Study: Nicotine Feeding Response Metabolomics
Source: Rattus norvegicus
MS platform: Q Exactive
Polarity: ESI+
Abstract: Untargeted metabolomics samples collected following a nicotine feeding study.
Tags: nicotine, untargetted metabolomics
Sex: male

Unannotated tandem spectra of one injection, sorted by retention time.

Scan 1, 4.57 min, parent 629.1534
mz,intensity
337.0625,100
315.0811,16
338.0657,12
204.0245,7
236.1870,4
249.7535,4
404.2613,4
429.4075,4
204.0845,3
103.0004,3

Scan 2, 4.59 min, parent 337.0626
mz,intensity
337.0625,100
204.0249,19
279.0568,15
132.0036,12
203.0772,10
138.0531,6
221.0876,5
217.0564,5
175.0459,5
247.0668,4
178.0091,4
233.0515,4
261.0464,3
146.0193,3
164.0299,2
265.0645,2
62.9823,2
280.0601,2
205.0284,2
317.0574,2
160.0350,2
182.0428,2

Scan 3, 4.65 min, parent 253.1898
mz,intensity
253.1887,100
137.0966,16
123.0807,13
95.0857,11
140.1439,11
159.1170,10
121.1014,9
109.1010,8
179.1068,7
113.0601,7
212.7534,6
217.1226,6
119.0860,6
177.2180,6
232.1362,6
76.9264,5
58.0657,5

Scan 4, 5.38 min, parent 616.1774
mz,intensity
616.1774,100
557.1644,52
558.1673,33
498.1494,17
91.8913,7
338.8390,6
499.1586,6
317.8607,5
89.0599,5
310.8203,5
518.1465,5
455.9843,5
245.8138,5
85.0316,5
134.0904,5
282.0885,5
130.9711,5
93.9679,4

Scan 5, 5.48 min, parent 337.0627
mz,intensity
337.0625,100
204.0247,22
132.0036,12
203.0771,11
279.0568,11
175.0460,9
80.9481,8
217.0563,7
90.9767,7
146.0193,5
233.0513,5
123.0808,5
221.0881,4
91.8905,4
62.9821,4
176.1571,4
287.1574,3
142.0854,3
233.0639,3
66.0822,3

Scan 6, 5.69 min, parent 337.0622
mz,intensity
337.0625,100
204.0251,28
203.0773,16
132.0036,16
279.0569,15
80.9481,15
82.9451,10
233.0518,9
175.0465,8
247.0677,7
221.0877,6
248.7500,5
239.7960,5
138.0530,5
235.0653,5
192.7768,5
199.9299,5
177.1137,5
90.9768,5
139.8747,4
60.9604,4

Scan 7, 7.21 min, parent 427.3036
mz,intensity
427.3035,100
90.9767,15
184.8896,7
324.3267,6
221.2076,6
251.8079,6
73.0288,5
125.0306,5
417.1474,5
214.0603,5
186.1875,5
372.8742,5

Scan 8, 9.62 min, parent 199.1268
mz,intensity
181.1160,100
169.0795,25
199.1268,15
90.9768,12
182.1192,7
136.0510,6
159.0668,4
118.0403,4
171.0920,4
160.0746,4
66.0342,3
172.0758,3
109.0399,2
177.0087,2

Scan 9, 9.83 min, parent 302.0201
mz,intensity
112.0998,100
84.9599,48
302.0200,28
256.8832,21
70.0655,21
217.0274,18
237.9084,16
116.9512,14
226.8946,14
208.8834,14
280.8684,10
186.0455,9
130.9671,9
90.9768,9
251.8854,9
171.9932,9
212.0254,8
252.8841,8
237.9197,8
243.0065,8
188.0001,8
159.0057,7

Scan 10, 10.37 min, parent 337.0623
mz,intensity
337.0630,100
204.0246,22
279.0572,19
215.0872,9
317.0553,8
203.0769,7
74.9668,7
217.0567,7
260.2806,7
271.3191,7
170.8165,7
138.0334,6
291.8051,6
82.0638,6

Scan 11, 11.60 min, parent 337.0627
mz,intensity
337.0630,100
204.0248,24
203.0773,14
279.0567,12
132.0036,11
175.0456,9
215.0869,8
267.0454,8
247.0665,8
233.0517,7
311.0353,7
221.0874,7
197.0770,6
168.8001,5
178.0091,5
224.9585,5
188.1854,5
138.0528,5
271.8032,5
236.0646,5
183.0244,5
215.9591,5

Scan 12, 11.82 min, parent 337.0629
mz,intensity
337.0630,100
204.0245,20
132.0035,18
203.0770,16
267.0460,11
197.0771,9
80.9481,8
217.0560,8
249.0354,7
138.0533,6
279.0559,6
216.0889,6
168.1373,5
276.7177,5
59.0687,4
